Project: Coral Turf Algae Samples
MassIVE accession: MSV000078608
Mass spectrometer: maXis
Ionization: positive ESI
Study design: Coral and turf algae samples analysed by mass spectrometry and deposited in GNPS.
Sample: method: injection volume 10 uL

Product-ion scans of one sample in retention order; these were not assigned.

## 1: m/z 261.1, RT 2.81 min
mz,intensity
56.5,66
74.5,94
105.3,65
111.1,63
112.7,63
120.6,78
126.0,63
132.1,141
132.1,75
141.0,61
144.1,266
145.1,109
147.1,65
156.1,66
161.1,66
170.1,66
173.0,70
186.1,82
197.1,73
198.1,68
226.9,63
229.1,60
232.1,73
233.3,97
236.0,99
241.1,73
241.1,73
243.2,80
244.1,109
247.0,83
250.9,66
253.2,65
259.1,53
261.0,65
261.1,999

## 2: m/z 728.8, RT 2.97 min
mz,intensity
120.1,155
142.1,90
155.1,75
187.1,78
201.1,75
233.1,281
245.1,131
246.1,95
249.1,84
261.1,293
270.1,85
306.2,78
361.6,145
367.1,89
374.2,106
376.1,82
377.6,89
438.1,87
439.1,78
452.6,84
455.7,82
456.2,97
495.3,84
507.2,77
512.2,78
525.2,104
528.2,80
547.7,107
584.7,90
599.2,84
667.8,77
668.4,77
706.2,104
715.5,112
722.3,118
728.8,999

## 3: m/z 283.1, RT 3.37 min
mz,intensity
66.8,77
128.0,103
139.0,97
139.1,82
169.0,86
177.9,90
180.0,77
184.1,93
187.0,77
201.1,110
204.0,82
204.6,116
211.1,239
212.1,149
224.9,112
229.0,95
243.0,80
245.1,95
247.1,86
247.2,67
254.1,103
255.4,101
263.0,97
269.7,86
281.1,161
281.2,73
283.1,999
283.2,75

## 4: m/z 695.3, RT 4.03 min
mz,intensity
203.1,28
237.8,23
240.2,17
267.0,17
276.1,20
314.2,19
347.1,16
350.2,19
351.3,17
357.5,17
365.1,27
366.2,22
371.2,25
374.9,21
412.8,16
421.1,16
435.5,20
471.3,19
492.0,20
510.8,19
526.2,24
533.3,131
533.4,16
534.3,47
534.9,17
535.3,30
565.3,18
587.4,16
614.8,16
681.6,17
687.0,16
692.8,27
693.1,16
693.3,16
695.3,999
695.5,22

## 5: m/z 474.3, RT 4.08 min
mz,intensity
107.1,80
109.1,82
111.1,96
115.1,100
124.1,78
133.1,102
134.1,106
139.6,82
148.1,82
161.1,80
259.2,92
264.3,78
276.3,386
276.3,160
277.2,122
277.3,144
278.3,160
294.3,681
294.3,80
295.3,246
296.3,164
312.3,368
312.3,78
344.9,118
350.9,84
354.2,80
356.9,104
397.8,104
401.4,84
414.2,84
418.3,92
428.9,104
456.3,468
456.5,92
457.3,348
474.3,999

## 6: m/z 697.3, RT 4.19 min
mz,intensity
133.1,84
336.8,65
344.9,60
346.8,72
361.8,60
365.1,67
494.8,60
535.3,170
536.3,138
537.3,70
548.9,60
623.7,62
628.7,65
631.7,53
640.9,69
652.0,72
654.1,67
679.3,60
695.3,76
697.3,999

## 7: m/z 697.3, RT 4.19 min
mz,intensity
218.9,33
265.2,38
347.1,32
373.2,32
421.0,42
435.2,27
455.9,30
475.6,27
521.3,27
528.9,30
535.3,275
536.3,63
538.3,31
568.1,30
575.7,31
577.5,28
582.7,37
593.8,33
598.7,36
599.0,30
603.8,35
605.1,29
615.0,29
630.7,28
644.8,31
652.3,33
695.3,27
697.3,999
697.6,33

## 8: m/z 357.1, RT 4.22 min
mz,intensity
131.0,55
153.5,102
191.0,85
195.1,66
221.0,96
222.1,82
227.0,68
229.1,85
241.2,66
249.1,82
269.9,64
276.1,78
287.0,73
293.0,69
297.1,96
308.9,85
331.2,68
333.2,66
333.2,68
343.2,64
349.8,85
351.3,62
355.0,85
355.2,55
355.3,84
355.4,73
357.2,999

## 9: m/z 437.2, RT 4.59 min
mz,intensity
120.9,57
187.8,53
298.9,53
304.9,57
327.2,45
339.2,49
366.4,64
399.8,46
404.9,46
411.2,53
413.2,48
420.3,57
423.2,48
437.2,999
437.4,61

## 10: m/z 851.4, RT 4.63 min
mz,intensity
307.4,72
359.1,63
377.2,48
437.0,51
437.2,999
437.3,54
438.2,469
439.2,66
440.2,116
696.9,56
719.9,50
742.2,59
764.8,48
778.6,51
808.0,61
849.6,65

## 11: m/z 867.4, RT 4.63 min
mz,intensity
134.0,46
291.2,44
299.1,63
394.6,42
415.3,54
438.2,47
452.5,44
453.0,53
453.1,48
453.2,999
454.2,230
455.2,214
456.2,94
533.3,47
731.7,52
760.6,59

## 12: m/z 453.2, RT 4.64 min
mz,intensity
96.3,36
125.1,30
143.9,36
173.1,36
230.0,31
236.0,38
236.1,41
275.9,32
340.8,42
341.8,30
347.2,31
360.3,41
374.2,31
382.0,36
383.8,35
384.9,30
393.7,39
404.8,35
434.9,38
436.3,36
451.3,28
453.2,999

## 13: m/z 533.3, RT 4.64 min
mz,intensity
176.2,45
203.1,46
217.1,38
244.0,41
259.1,70
326.9,41
371.2,33
421.8,46
437.2,209
492.1,45
533.3,999

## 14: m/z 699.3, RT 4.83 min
mz,intensity
185.0,57
259.1,60
267.2,55
285.0,50
348.1,51
353.3,49
354.1,55
369.0,58
375.3,57
533.3,72
537.3,196
538.3,165
539.3,43
557.2,62
634.6,47
641.3,61
644.3,62
699.4,999

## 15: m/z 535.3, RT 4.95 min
mz,intensity
140.1,59
159.0,79
225.8,79
296.9,55
311.2,62
330.5,70
332.5,71
340.3,59
359.1,57
385.8,65
403.2,60
414.2,63
451.3,62
454.9,62
461.5,84
469.0,60
503.3,67
509.5,60
533.3,260
533.4,62
535.3,999

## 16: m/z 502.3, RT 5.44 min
mz,intensity
69.1,53
95.1,53
109.1,59
113.5,54
124.0,69
129.1,71
133.1,53
145.1,53
149.1,65
167.1,52
171.1,54
175.1,53
198.1,55
203.2,53
216.1,37
249.2,53
250.2,59
252.8,58
269.2,36
330.3,32
335.3,53
356.9,49
361.0,77
361.3,999
362.3,190
363.3,48
393.3,53
411.7,58
421.0,52
428.3,53
434.4,53
491.8,50
499.3,63
502.3,151
502.3,42

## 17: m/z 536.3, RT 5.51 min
mz,intensity
77.9,90
168.0,84
255.5,88
269.9,99
280.9,77
333.3,77
339.1,99
429.1,106
447.1,86
454.3,82
467.4,123
472.1,97
475.3,93
482.9,112
491.0,88
496.0,84
500.1,88
508.2,82
519.0,77
521.1,77
534.4,97
536.4,999
536.4,66

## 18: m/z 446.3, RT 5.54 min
mz,intensity
141.0,58
141.1,76
144.1,169
155.1,77
236.1,453
236.2,69
243.9,63
251.5,55
265.0,60
299.2,66
318.8,66
340.1,60
418.6,69
426.2,55
428.3,96
429.3,52
431.5,71
444.2,76
446.3,999

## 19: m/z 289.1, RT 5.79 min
mz,intensity
77.7,44
98.2,42
121.1,29
125.1,40
137.0,33
138.5,39
149.0,37
151.3,34
157.0,29
177.0,57
178.0,29
181.0,29
182.9,29
184.1,35
197.1,34
220.9,35
233.1,269
234.1,28
242.1,38
244.5,41
248.6,35
248.9,38
251.1,138
266.1,27
267.6,35
268.1,32
269.2,26
277.2,31
279.8,26
287.2,29
289.2,999

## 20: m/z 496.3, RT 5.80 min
mz,intensity
56.4,38
99.0,38
125.0,79
166.1,63
184.1,999
185.1,149
186.1,37
254.1,33
277.2,37
373.8,42
471.8,36
478.3,47
496.3,330

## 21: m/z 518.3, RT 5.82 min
mz,intensity
119.1,85
147.0,260
261.2,65
308.2,75
308.9,79
313.3,157
314.3,77
335.2,81
356.5,77
387.9,97
405.2,77
442.8,69
456.0,77
459.2,248
460.3,188
516.3,77
518.3,999
518.4,65

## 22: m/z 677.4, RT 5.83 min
mz,intensity
351.3,104
407.3,88
414.3,79
504.8,86
515.3,70
515.4,79
516.3,54
553.8,79
581.0,108
605.4,83
614.8,88
619.3,90
642.6,90
652.4,81
677.4,999

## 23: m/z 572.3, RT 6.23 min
mz,intensity
104.1,147
147.0,144
203.1,96
290.6,67
296.1,67
382.0,62
399.2,90
401.2,73
411.9,80
423.2,124
424.2,161
445.3,427
446.3,149
446.3,69
447.3,110
459.3,92
482.7,64
485.7,73
504.3,999
505.3,522
506.3,156
508.4,62
523.3,62
523.7,85
526.3,57
527.3,62
534.8,64
550.8,81
551.9,76
564.1,94
565.3,71
570.8,76
572.3,138

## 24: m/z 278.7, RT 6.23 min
mz,intensity
104.1,75
108.5,66
111.5,77
124.5,75
129.5,71
136.9,120
138.5,85
144.8,62
148.5,72
154.9,68
157.5,91
162.9,60
184.1,220
193.0,71
195.9,85
215.0,63
219.0,92
226.0,66
232.6,78
241.0,68
241.7,72
247.6,82
255.0,69
260.7,843
260.7,82
261.2,189
265.5,66
268.1,86
269.7,999
269.8,65
269.8,80
270.2,129
270.3,85
272.0,112
278.7,448
278.8,66

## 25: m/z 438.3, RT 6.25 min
mz,intensity
98.1,23
99.0,21
118.2,21
124.0,22
142.0,22
155.0,38
194.0,21
198.1,21
221.1,22
240.3,21
244.4,30
260.0,21
266.3,306
267.3,119
268.3,21
283.5,22
284.3,118
285.3,54
286.3,20
297.6,25
325.0,21
340.5,23
352.2,30
365.3,24
372.1,23
374.0,29
385.0,30
385.8,25
396.3,21
416.7,25
420.3,153
420.4,29
421.3,54
438.1,23
438.3,999
438.7,29

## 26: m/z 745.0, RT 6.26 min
mz,intensity
104.1,130
177.1,55
445.3,478
446.3,63
447.3,63
451.3,79
482.4,89
483.4,89
497.4,57
501.3,63
501.5,79
501.8,97
503.3,63
504.3,999
505.3,323
506.3,76
508.6,60
573.4,74
589.3,65
642.8,55
721.2,59
742.0,55
742.5,84
743.5,41
745.0,65

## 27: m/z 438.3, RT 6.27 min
mz,intensity
99.0,59
124.0,19
134.0,26
136.0,19
142.0,23
155.0,18
174.6,22
198.1,39
220.9,17
225.2,23
240.3,19
261.2,19
266.3,147
267.3,44
268.3,17
269.1,18
284.3,123
285.3,44
297.3,56
313.2,19
331.1,21
344.8,29
364.3,18
369.1,22
389.1,19
394.9,21
395.3,46
397.3,20
404.8,17
420.3,138
421.2,19
421.3,33
424.8,19
438.2,26
438.2,27
438.3,999

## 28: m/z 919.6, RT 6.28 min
mz,intensity
104.1,198
159.0,208
242.9,198
421.8,177
445.3,365
481.3,188
482.3,188
482.4,999
483.4,172
484.4,188
485.3,213
504.3,512
505.4,208
678.0,132
749.2,177
754.7,228
768.9,193
853.0,213
868.1,183

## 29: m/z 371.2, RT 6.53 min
mz,intensity
101.1,74
129.1,84
148.5,71
162.9,74
188.0,93
201.7,85
232.9,65
305.2,54
313.1,67
314.2,67
316.7,74
326.4,91
327.9,65
328.2,71
350.9,82
351.3,65
371.2,198
371.2,999

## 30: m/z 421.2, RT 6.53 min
mz,intensity
172.6,63
201.9,73
219.2,84
223.1,84
234.0,91
282.7,104
288.9,70
339.3,104
351.9,93
355.0,80
356.2,71
396.5,63
400.1,79
401.8,86
419.3,71
421.0,63
421.2,999
421.4,82

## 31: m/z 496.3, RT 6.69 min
mz,intensity
228.1,71
236.2,57
291.2,70
334.2,62
346.3,91
351.5,81
377.8,59
381.3,65
407.0,74
409.3,349
410.3,56
412.9,70
416.5,76
423.3,60
428.8,60
437.3,74
438.9,65
439.1,56
477.9,63
493.3,68
493.8,65
494.4,48
494.6,67
496.0,82
496.4,999

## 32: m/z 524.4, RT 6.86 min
mz,intensity
88.5,86
125.0,122
131.1,66
156.2,84
184.1,999
185.1,78
233.9,71
250.2,63
320.9,65
341.3,297
342.3,107
355.3,60
420.8,79
458.8,68
479.3,70
484.1,58
524.2,62
524.3,57
524.4,534

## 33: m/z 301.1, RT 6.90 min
mz,intensity
75.7,76
144.5,90
153.2,68
173.9,84
178.0,72
193.1,74
203.1,84
244.6,74
260.4,111
269.7,80
279.7,80
279.9,76
281.7,104
284.1,119
297.1,72
299.3,90
301.1,999

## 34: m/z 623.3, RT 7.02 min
mz,intensity
168.1,43
177.0,135
178.0,45
203.1,37
215.1,45
216.9,40
227.0,58
263.5,43
265.0,178
283.0,248
340.4,44
341.3,110
342.3,104
357.1,40
357.1,36
362.9,36
381.3,47
397.3,43
434.9,57
443.3,201
444.3,34
460.8,41
461.3,50
472.9,37
481.2,38
482.4,44
569.1,36
578.3,43
606.3,32
621.2,58
621.4,28
623.3,999

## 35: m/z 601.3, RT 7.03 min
mz,intensity
95.1,59
109.1,64
124.1,45
155.0,61
155.2,43
165.2,44
173.0,44
173.0,93
175.3,43
194.1,41
261.1,52
300.9,43
311.2,45
329.3,51
335.1,126
339.2,49
341.3,999
341.4,37
342.3,234
343.3,59
404.2,41
416.3,44
421.3,124
422.3,52
423.3,50
496.2,45
498.2,51
565.3,156
566.3,81
583.3,455
584.3,60

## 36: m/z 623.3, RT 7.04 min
mz,intensity
74.3,41
96.1,53
97.1,45
104.1,35
113.1,38
159.0,44
177.0,79
193.1,38
195.0,35
215.0,39
215.0,45
240.5,52
264.9,49
265.0,96
266.0,62
283.0,90
303.7,49
313.0,40
341.3,169
342.3,76
389.9,37
418.7,41
443.2,168
461.2,37
493.5,36
519.8,49
524.3,37
576.2,43
585.4,39
593.2,47
597.8,49
606.3,40
620.1,40
621.4,39
623.2,51
623.3,999

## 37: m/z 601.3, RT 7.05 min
mz,intensity
57.3,61
93.1,62
95.1,59
99.0,104
104.1,59
108.0,55
109.0,55
109.1,55
113.1,56
153.2,56
155.0,234
173.0,62
261.0,110
285.3,64
317.1,90
333.2,59
335.1,123
337.1,68
341.3,999
342.1,68
342.3,71
342.3,374
421.3,111
429.3,110
430.3,84
501.1,66
511.1,55
532.0,84
552.4,61
563.0,58
565.3,98
566.3,68
582.5,59
583.3,393
583.4,65
584.3,130

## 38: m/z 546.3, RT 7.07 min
mz,intensity
63.0,40
104.1,91
116.1,40
121.0,53
147.0,198
147.0,49
159.0,40
177.0,53
177.1,39
180.0,40
203.0,42
208.0,48
216.1,44
236.2,32
291.9,51
341.3,229
342.3,47
359.2,39
363.2,39
417.4,39
427.0,47
443.3,34
449.2,40
461.3,37
487.3,218
487.4,50
488.3,119
489.3,33
490.6,40
504.8,49
532.4,64
534.3,48
546.4,999
546.5,37

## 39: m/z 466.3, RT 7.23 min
mz,intensity
94.1,39
95.1,32
142.0,104
143.0,38
155.0,72
198.1,75
213.0,36
226.8,31
245.0,32
264.9,39
266.3,61
294.3,282
294.4,39
295.3,59
296.3,32
299.5,33
312.3,216
313.3,57
329.4,37
365.0,43
365.2,32
389.8,34
392.3,32
394.1,33
402.0,41
423.3,72
423.8,33
424.3,54
426.3,41
448.3,173
449.3,50
449.3,36
449.4,39
450.3,81
451.3,39
466.3,999

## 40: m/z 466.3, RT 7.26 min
mz,intensity
46.0,8
124.0,7
142.0,22
155.0,53
196.2,9
198.1,20
219.1,9
294.3,227
295.3,67
296.3,21
312.3,9
312.3,145
313.3,33
314.3,9
392.3,29
393.3,10
397.3,8
412.1,8
418.0,7
423.3,32
424.3,10
425.3,8
429.7,8
448.3,80
449.3,45
463.1,8
464.1,8
466.3,999
